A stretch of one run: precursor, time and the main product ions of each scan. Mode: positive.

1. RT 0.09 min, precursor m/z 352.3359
mz = [59.0307, 73.0471, 91.0574, 61.0096, 95.0533, 76.0292, 78.0423, 244.8626, 59.0628, 294.2629, 255.8233];
intensity = [999, 158, 145, 79, 75, 71, 71, 68, 65, 45, 33];

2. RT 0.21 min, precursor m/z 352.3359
mz = [59.0302, 73.0466, 69.0693, 74.0435, 77.0399, 61.0102, 83.0836, 98.9719, 59.0640, 114.0725, 272.8323, 126.8511, 219.1836];
intensity = [999, 229, 112, 109, 107, 105, 96, 78, 32, 28, 27, 24, 20];

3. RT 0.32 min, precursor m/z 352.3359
mz = [59.0307, 61.0302, 73.0458, 75.0248, 55.0537, 61.0090, 221.0834, 77.0392, 97.0458, 75.9967, 76.0277, 69.0310, 99.0597, 60.0304];
intensity = [999, 143, 120, 118, 102, 98, 70, 69, 65, 65, 64, 63, 63, 62];

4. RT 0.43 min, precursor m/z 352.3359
mz = [59.0307, 73.0448, 61.0263, 69.0710, 61.0092, 196.8636, 57.0172, 91.0549, 267.1576, 232.8353, 75.0261, 57.0679, 115.0709, 157.1348];
intensity = [999, 149, 143, 116, 92, 76, 73, 71, 69, 68, 67, 66, 54, 52];

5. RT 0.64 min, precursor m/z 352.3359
mz = [59.0304, 73.0461, 67.0524, 127.0908, 113.0749, 75.0251, 61.0117, 85.0465, 273.2582, 91.0546, 70.0743, 60.0306, 57.0695, 103.0734];
intensity = [999, 484, 183, 152, 134, 133, 84, 82, 82, 81, 81, 80, 80, 78];

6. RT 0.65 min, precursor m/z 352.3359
mz = [59.0310, 91.0563, 77.0431, 73.0453, 61.0102, 97.0476, 60.0299, 55.0537, 81.0312, 55.9331, 85.0461, 208.8254, 75.0273, 61.0256];
intensity = [999, 184, 176, 159, 152, 92, 87, 84, 84, 84, 83, 83, 82, 61];

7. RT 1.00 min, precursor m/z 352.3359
mz = [59.0300, 61.0268, 73.0448, 252.8745, 61.0094, 282.8093, 60.0279, 77.0907, 77.0386, 145.9639, 201.8699, 59.0530, 59.0631, 246.9967];
intensity = [999, 426, 242, 121, 115, 112, 99, 75, 67, 56, 46, 45, 42, 33];

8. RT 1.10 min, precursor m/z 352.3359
mz = [59.0307, 73.0464, 77.0408, 87.0606, 99.0616, 75.0250, 125.1301, 91.0565, 71.0838, 61.0093, 97.0987, 139.0358, 133.1025, 129.1071];
intensity = [999, 937, 541, 513, 504, 463, 410, 210, 210, 209, 207, 207, 195, 194];

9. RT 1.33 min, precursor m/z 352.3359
mz = [59.0304, 73.0456, 60.0308, 59.0458, 97.0477, 139.0705, 85.0260, 65.0387, 77.0410, 61.0096, 86.1039, 225.8502, 75.0233, 59.0629];
intensity = [999, 582, 194, 177, 103, 96, 95, 94, 93, 93, 74, 69, 68, 67];

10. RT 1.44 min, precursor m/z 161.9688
mz = [82.0127, 56.9640, 83.0145, 100.0231, 84.0107, 102.9410, 115.9150, 156.9717, 112.9180, 116.9853, 58.9676, 101.0237, 120.9509, 138.9611];
intensity = [999, 580, 226, 223, 219, 156, 77, 77, 77, 76, 75, 75, 75, 75];

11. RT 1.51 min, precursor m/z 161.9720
mz = [120.9518, 102.9417, 156.9725, 82.0129, 102.0192, 136.9943, 157.9730, 118.0321, 118.9176, 114.9528, 136.9311, 140.9413, 97.9434, 122.9140];
intensity = [999, 708, 352, 259, 143, 142, 137, 137, 136, 135, 135, 135, 134, 133];

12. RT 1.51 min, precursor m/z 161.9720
mz = [102.9423, 156.9714, 138.9627, 122.9503, 118.9177, 136.9312, 121.9547, 120.9504, 85.9704, 147.0025, 154.0041, 102.9852, 135.1483, 81.0868];
intensity = [999, 421, 288, 165, 163, 160, 158, 155, 85, 82, 77, 49, 39, 35];

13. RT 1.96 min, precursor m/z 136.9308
mz = [118.9186, 136.9290, 71.9522, 56.9658, 66.9856, 119.9576, 79.9605, 101.9472, 69.0682, 118.9649];
intensity = [999, 171, 116, 67, 64, 59, 59, 57, 56, 44];

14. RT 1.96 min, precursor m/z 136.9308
mz = [118.9184, 102.9251, 56.9645, 55.9569, 136.9281, 101.9500, 118.9505, 119.0705, 102.9686, 118.9825, 56.9995];
intensity = [999, 824, 729, 256, 232, 158, 43, 41, 35, 31, 21];

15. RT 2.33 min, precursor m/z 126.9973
mz = [56.9637, 67.9345, 76.0309, 71.9276, 57.0242, 56.9951, 60.0229, 56.0881, 57.0821, 52.9092, 76.0801, 57.0684];
intensity = [999, 288, 286, 168, 92, 63, 62, 56, 41, 37, 35, 28];

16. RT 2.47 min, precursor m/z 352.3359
mz = [73.0458, 59.0311, 256.8849, 75.0265, 99.0586, 256.9253, 220.8723, 218.8712, 260.9049, 230.8325, 213.2011, 256.8628, 87.0602, 310.7964];
intensity = [999, 539, 305, 267, 172, 161, 150, 148, 148, 147, 143, 142, 140, 136];

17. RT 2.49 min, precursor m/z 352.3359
mz = [59.0307, 192.8794, 75.0260, 256.8777, 116.9852, 99.0601, 144.9016, 254.8348, 210.8886, 171.8968, 61.0092, 334.3085, 312.8215, 172.9408];
intensity = [999, 222, 141, 77, 76, 73, 73, 72, 72, 71, 71, 71, 69, 69];

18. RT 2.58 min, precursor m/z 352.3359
mz = [59.0302, 130.9297, 256.8748, 98.0471, 77.0424, 93.0358, 208.8310, 192.8832, 61.0082, 84.9565, 75.0243, 282.8518, 248.9022, 172.9476];
intensity = [999, 104, 103, 99, 99, 98, 96, 95, 83, 79, 76, 59, 57, 53];

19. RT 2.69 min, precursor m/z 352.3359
mz = [59.0305, 73.0460, 75.0250, 192.8543, 256.8730, 51.9092, 77.0395, 210.8900, 192.8757, 245.2485, 140.9199, 335.8819, 171.8969, 69.0713];
intensity = [999, 217, 202, 187, 131, 105, 103, 102, 101, 101, 100, 100, 100, 99];

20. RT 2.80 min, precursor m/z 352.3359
mz = [59.0309, 77.0413, 73.0467, 192.8852, 93.0360, 176.9079, 91.0564, 136.9286, 55.0532, 59.0631, 60.0344, 110.9742, 246.9110, 56.9660];
intensity = [999, 125, 121, 113, 93, 79, 74, 74, 63, 59, 58, 58, 57, 57];

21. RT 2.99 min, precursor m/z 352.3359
mz = [59.0306, 73.0461, 87.0616, 76.0246, 99.0601, 259.2430, 78.0377, 202.9326, 267.1544, 77.0411, 256.8703, 98.0405, 84.9570, 312.3104];
intensity = [999, 756, 685, 508, 435, 269, 266, 254, 254, 251, 250, 246, 246, 211];

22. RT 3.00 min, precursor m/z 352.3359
mz = [59.0297, 75.0242, 61.0096, 59.0486, 72.9371, 109.9113, 180.8425, 85.0449, 86.0504, 57.0139, 170.9098, 99.0879, 118.9163, 77.0422];
intensity = [999, 567, 517, 422, 355, 352, 347, 332, 327, 321, 319, 316, 291, 264];

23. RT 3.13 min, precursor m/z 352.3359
mz = [59.0308, 256.8746, 73.0457, 57.0689, 115.0720, 197.0108, 75.0247, 280.1063, 93.0370, 105.0734, 211.0404, 59.0634, 61.0270, 348.9466];
intensity = [999, 157, 151, 145, 82, 80, 78, 77, 77, 75, 75, 62, 48, 45];

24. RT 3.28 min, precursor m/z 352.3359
mz = [59.0308, 73.0462, 60.0358, 99.0612, 87.0612, 57.0707, 134.1001, 77.0397, 195.0688, 127.0925, 75.0239, 92.0558, 57.0145, 83.0843];
intensity = [999, 233, 201, 196, 191, 109, 107, 102, 101, 100, 100, 99, 98, 96];

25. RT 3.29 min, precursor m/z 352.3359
mz = [59.0307, 73.0452, 59.0457, 85.0457, 61.0266, 74.0399, 75.0251, 318.8257, 61.0109, 183.9832, 310.9054, 59.0660, 165.0199, 178.9038];
intensity = [999, 343, 238, 206, 127, 95, 95, 95, 95, 94, 92, 88, 69, 58];

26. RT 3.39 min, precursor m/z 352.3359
mz = [59.0310, 73.0463, 87.0597, 75.0244, 77.0394, 256.8810, 166.0346, 57.0685, 309.8570, 85.0985, 101.0765, 127.0914, 230.8771, 301.1163];
intensity = [999, 656, 298, 212, 117, 113, 113, 113, 112, 107, 106, 103, 103, 102];

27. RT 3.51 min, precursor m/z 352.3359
mz = [59.0304, 73.0461, 61.0112, 77.0409, 123.0092, 100.9667, 74.0455, 83.0861, 118.9186, 69.0697, 156.9629, 60.0289, 87.0609, 256.8153];
intensity = [999, 240, 178, 143, 97, 89, 88, 88, 88, 88, 87, 83, 72, 59];

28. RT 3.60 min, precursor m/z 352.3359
mz = [59.0299, 99.0610, 91.0569, 73.0455, 87.0608, 74.0494, 100.0582, 206.9546, 214.8758, 136.9183, 309.2919, 61.0106, 75.0251, 61.0259];
intensity = [999, 449, 428, 366, 356, 241, 233, 233, 228, 228, 226, 223, 223, 222];

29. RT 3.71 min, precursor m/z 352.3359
mz = [59.0303, 73.0465, 77.0405, 99.0612, 60.0293, 156.8854, 75.0250, 83.0853, 85.0469, 113.0772, 118.9167, 69.0675, 230.8185, 103.8520];
intensity = [999, 909, 857, 300, 246, 161, 160, 158, 147, 146, 145, 138, 131, 101];

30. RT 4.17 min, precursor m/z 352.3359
mz = [59.0302, 75.0255, 87.0623, 127.0913, 80.9976, 329.3203, 77.0402, 73.0469, 97.1015, 98.9006, 86.1066, 266.8943, 136.9279, 106.0755];
intensity = [999, 467, 337, 203, 120, 117, 113, 113, 112, 112, 111, 110, 109, 109];

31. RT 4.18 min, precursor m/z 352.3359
mz = [59.0304, 61.0095, 73.0450, 86.0470, 60.0297, 77.0401, 75.0521, 69.0702, 80.9987, 313.0549, 97.0461, 84.0773, 84.9564, 136.9287];
intensity = [999, 141, 105, 72, 70, 70, 68, 67, 66, 66, 66, 65, 65, 65];

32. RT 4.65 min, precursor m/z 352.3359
mz = [59.0306, 91.0563, 75.0255, 55.0556, 99.0607, 272.8299, 60.0303, 270.8124, 143.9328, 140.9195, 59.0631, 87.0598, 166.8376, 237.0479];
intensity = [999, 183, 181, 98, 96, 96, 95, 94, 94, 73, 71, 52, 47, 30];

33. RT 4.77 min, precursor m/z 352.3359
mz = [59.0303, 60.0331, 99.0605, 75.0241, 61.0095, 196.9858, 79.0221, 84.9590, 56.9646, 74.0457, 93.0357, 73.0460, 59.0636, 121.9046];
intensity = [999, 145, 116, 113, 99, 59, 58, 57, 57, 57, 55, 46, 44, 41];

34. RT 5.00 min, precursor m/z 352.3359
mz = [59.0292, 73.0447, 77.0406, 75.0257, 61.0100, 56.0573, 205.9258, 93.0352, 63.0062, 134.0111, 249.8288, 56.9640, 95.0315, 79.0364];
intensity = [999, 590, 403, 390, 204, 200, 198, 196, 195, 194, 190, 190, 189, 181];

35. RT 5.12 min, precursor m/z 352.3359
mz = [59.0306, 75.0264, 61.0092, 121.0989, 69.0681, 85.0471, 93.0362, 73.0453, 186.1339, 79.0357, 91.0566, 221.8557, 99.0591, 61.0264];
intensity = [999, 323, 220, 185, 104, 103, 103, 103, 102, 101, 100, 100, 98, 82];

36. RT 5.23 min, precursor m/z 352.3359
mz = [73.0464, 59.0297, 99.0613, 75.0241, 87.0615, 77.0405, 101.0585, 115.0918, 71.0479, 157.1372, 60.0298, 222.8435, 88.0736, 219.8617];
intensity = [999, 952, 594, 424, 343, 252, 222, 221, 213, 204, 203, 202, 200, 197];

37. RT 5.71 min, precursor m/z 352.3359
mz = [59.0304, 73.0449, 74.0444, 77.0407, 200.8796, 55.0535, 59.0629, 59.0878, 137.9563, 158.1593, 308.2934];
intensity = [999, 169, 111, 66, 65, 64, 56, 39, 38, 26, 26];

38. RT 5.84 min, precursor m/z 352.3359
mz = [73.0449, 57.0690, 93.0356, 157.1357, 74.0500, 59.0290, 87.0602, 97.0987, 59.0473, 153.0914, 60.0302, 299.8417, 239.0601, 209.8327];
intensity = [999, 933, 930, 923, 772, 572, 551, 500, 499, 498, 496, 495, 488, 488];

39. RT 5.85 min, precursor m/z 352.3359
mz = [59.0312, 60.0319, 77.0400, 73.0452, 100.0611, 99.0620, 67.0530, 61.0342, 53.9382, 97.0450, 71.0836, 87.0590, 161.8424, 59.0630];
intensity = [999, 414, 296, 241, 153, 149, 144, 144, 140, 139, 139, 130, 85, 77];

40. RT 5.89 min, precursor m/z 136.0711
mz = [118.9184, 72.9368, 79.9407, 126.0551, 55.0530, 68.0577, 120.9936, 90.0401, 72.9583, 72.9718, 105.8951, 126.1037, 55.0833, 118.9833];
intensity = [999, 939, 484, 478, 469, 465, 435, 349, 107, 88, 70, 44, 42, 33];

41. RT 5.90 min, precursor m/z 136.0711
mz = [91.0514, 55.9304, 55.9998, 83.9531, 91.0925];
intensity = [999, 180, 91, 59, 32];

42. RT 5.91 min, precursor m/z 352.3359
mz = [59.0297, 73.0452, 87.0620, 95.0222, 60.0350, 130.1084, 105.0706, 218.9081, 97.0980, 141.1054, 265.1197, 288.8250, 129.1102, 67.0549];
intensity = [999, 931, 485, 220, 204, 195, 190, 187, 186, 185, 185, 185, 184, 183];

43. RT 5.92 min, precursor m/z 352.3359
mz = [59.0314, 77.0413, 55.0541, 73.0452, 99.0618, 75.0261, 59.0633, 85.0459, 258.8590, 70.0709, 259.9542, 214.8732, 349.8037, 77.0657];
intensity = [999, 371, 240, 154, 133, 72, 68, 66, 65, 65, 59, 43, 29, 28];

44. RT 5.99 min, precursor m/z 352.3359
mz = [59.0303, 60.0313, 73.0458, 77.0390, 95.0138, 61.0085, 117.9300, 75.0422, 161.9175, 142.9381, 239.8433, 77.0056, 197.0963, 67.0550];
intensity = [999, 249, 241, 92, 89, 85, 84, 82, 82, 82, 81, 80, 80, 80];

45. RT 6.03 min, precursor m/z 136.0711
mz = [81.9364, 95.0469, 72.9354, 118.9196, 121.0281, 66.0453, 69.0351, 60.9855, 55.9321, 106.9885, 119.0938, 69.0676, 53.9968, 98.1260];
intensity = [999, 929, 638, 626, 524, 471, 469, 468, 392, 282, 225, 65, 63, 58];

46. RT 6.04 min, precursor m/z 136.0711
mz = [55.9323, 56.9624, 77.0387, 72.9373, 102.9226, 71.9278, 118.9157, 103.0308, 72.9718, 77.0615, 56.9949, 77.0748, 55.9762, 57.0054];
intensity = [999, 670, 455, 452, 404, 290, 164, 66, 52, 37, 35, 34, 23, 21];

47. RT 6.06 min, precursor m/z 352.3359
mz = [59.0308, 169.8637, 60.0302, 73.0449, 114.0896, 157.0305, 70.0719, 82.9415, 61.0276, 175.9112, 87.0608, 62.9882, 259.8288, 57.0314];
intensity = [999, 158, 149, 149, 148, 144, 143, 143, 141, 140, 109, 105, 91, 78];

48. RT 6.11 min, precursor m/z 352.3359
mz = [59.0308, 75.0246, 77.0413, 62.0095, 55.0525, 256.8227, 95.0134, 84.9584, 60.0307, 104.9052, 103.0562, 71.0842, 114.0886, 59.0633];
intensity = [999, 327, 239, 231, 206, 116, 116, 116, 113, 112, 111, 111, 99, 59];

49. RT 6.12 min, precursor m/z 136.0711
mz = [56.9637, 118.9179, 121.0265, 69.0680, 118.8985, 67.9345, 81.9360, 77.0363, 95.0498, 93.0573, 119.0599, 54.9350, 99.0018, 57.0409];
intensity = [999, 742, 566, 421, 404, 399, 392, 383, 379, 377, 377, 348, 285, 200];

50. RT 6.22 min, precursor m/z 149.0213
mz = [65.0369, 51.0236, 53.0019, 77.9480, 74.9295, 71.9250, 77.0351, 104.0671, 53.0239, 53.0332, 51.0524, 134.0435];
intensity = [999, 634, 502, 226, 221, 124, 97, 72, 65, 62, 57, 29];

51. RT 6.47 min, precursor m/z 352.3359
mz = [73.0460, 59.0296, 75.0251, 97.0984, 61.0098, 99.0597, 83.0821, 119.0881, 113.0766, 311.3076, 91.0560, 60.0292, 77.0415, 171.1533];
intensity = [999, 638, 302, 246, 231, 230, 136, 121, 120, 120, 117, 116, 115, 107];

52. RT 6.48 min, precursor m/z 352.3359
mz = [59.0302, 73.0471, 58.0733, 68.0559, 72.9342, 136.0064, 85.0487, 105.0311, 97.0459, 75.0235, 322.1948, 65.0553, 232.8585, 59.0730];
intensity = [999, 347, 177, 175, 174, 173, 171, 171, 170, 147, 109, 68, 46, 39];

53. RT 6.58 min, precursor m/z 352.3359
mz = [59.0305, 73.0449, 85.0458, 98.0452, 93.0359, 77.0429, 198.9677, 56.9625, 99.0616, 104.0556, 71.0302, 91.0564, 59.0630, 241.1387];
intensity = [999, 137, 106, 78, 75, 73, 73, 72, 71, 71, 71, 69, 50, 45];

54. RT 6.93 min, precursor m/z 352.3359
mz = [59.0304, 73.0453, 77.0417, 59.9114, 61.0291, 84.9580, 75.0247, 57.0153, 57.0695, 87.0590, 192.9476, 59.0629, 285.0691, 221.8689];
intensity = [999, 230, 187, 100, 98, 93, 92, 90, 88, 87, 63, 57, 42, 30];

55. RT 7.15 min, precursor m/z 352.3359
mz = [73.0462, 59.0304, 99.0598, 75.0242, 97.0995, 79.0218, 93.0357, 87.0598, 273.2572, 274.9242, 129.1072, 92.0563, 60.0305, 102.0789];
intensity = [999, 442, 329, 184, 183, 177, 147, 100, 100, 93, 92, 92, 91, 90];

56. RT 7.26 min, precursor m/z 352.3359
mz = [59.0309, 75.0261, 101.0776, 127.0918, 99.0594, 73.0467, 76.0297, 318.8615, 102.0969, 97.0981, 60.0292, 74.0468, 100.0617, 288.9629];
intensity = [999, 499, 358, 347, 249, 158, 156, 131, 128, 127, 127, 126, 126, 126];

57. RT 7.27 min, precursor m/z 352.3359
mz = [59.0310, 73.0445, 59.0641, 61.0088, 85.0449, 60.0293, 81.0676, 87.0584, 76.0231, 91.0562, 74.0456, 75.0229, 252.9344, 254.8196];
intensity = [999, 115, 103, 67, 66, 64, 64, 64, 63, 63, 63, 51, 45, 34];

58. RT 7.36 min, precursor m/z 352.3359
mz = [59.0310, 73.0450, 75.0246, 57.0675, 123.0788, 314.8434, 93.0363, 92.0576, 99.0610, 85.0467, 74.0460, 60.0300, 188.0344, 111.1158];
intensity = [999, 366, 346, 251, 121, 121, 121, 120, 119, 119, 117, 117, 115, 115];

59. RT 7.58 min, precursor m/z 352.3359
mz = [59.0305, 73.0459, 99.0615, 91.0573, 74.0497, 85.0461, 57.0687, 75.0243, 113.0763, 241.2326, 103.0208, 87.0601, 155.1225, 199.1844];
intensity = [999, 949, 410, 334, 262, 255, 246, 230, 203, 144, 136, 132, 129, 129];

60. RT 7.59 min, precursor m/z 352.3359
mz = [59.0299, 77.0403, 61.0287, 73.0456, 56.9626, 114.9156, 235.0974, 60.0305, 99.0601, 80.0610, 91.0575, 77.0065, 59.0628, 59.0770];
intensity = [999, 137, 133, 114, 69, 68, 68, 68, 67, 67, 67, 66, 37, 31];

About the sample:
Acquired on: 6520 Quadrupole Time-of-Flight LC/MS
Sample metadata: run type: blank
Title: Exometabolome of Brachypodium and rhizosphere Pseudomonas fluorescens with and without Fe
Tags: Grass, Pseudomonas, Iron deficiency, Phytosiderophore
